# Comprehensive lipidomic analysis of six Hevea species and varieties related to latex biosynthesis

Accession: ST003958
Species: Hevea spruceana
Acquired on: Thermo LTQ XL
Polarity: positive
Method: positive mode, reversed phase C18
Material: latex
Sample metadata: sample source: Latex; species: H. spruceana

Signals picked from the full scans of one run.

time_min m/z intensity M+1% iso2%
31.19 330.8 6.7e3 - -
31.19 423.8 4.7e3 - -
31.22 299.1 6.2e3 - -
31.25 242.9 2.3e3 - -
31.27 209.1 4.0e3 - -
31.32 227.0 6.7e3 - -
31.32 814.2 3.4e3 - -
31.34 520.2 2.9e3 - -
31.35 378.9 5.2e3 - -
31.35 1106.7 4.1e3 - -
31.35 1260.6 2.3e3 - -
31.38 429.1 5.6e3 - -
31.38 281.1 4.5e3 - -
31.40 330.8 6.6e3 - -
31.40 630.8 6.4e3 - -
31.40 519.2 5.1e3 - -
31.40 423.8 5.1e3 - -
31.40 494.8 4.5e3 - -
31.40 406.8 4.5e3 - -
31.40 302.0 2.6e3 - -
31.40 422.8 2.6e3 - -
31.43 510.0 4.5e3 - -
31.44 1129.9 5.7e3 - -
31.44 467.8 4.2e3 - -
31.47 341.1 5.7e3 - -
31.47 221.1 3.6e3 - -
31.47 708.5 3.3e3 - -
31.50 223.1 3.6e3 - -
31.51 664.5 3.8e3 - -
31.52 331.2 2.8e3 - -
31.54 762.3 3.8e3 - -
31.55 341.1 5.4e3 - -
31.56 1258.6 2.7e3 82 -
31.60 503.1 2.8e3 - -
31.67 219.2 2.9e3 - -
31.73 299.0 4.1e3 - -
31.73 209.1 2.6e3 - -
31.74 1011.4 2.1e3 - -
31.77 429.1 4.1e3 - -
31.80 203.1 1.8e3 - -
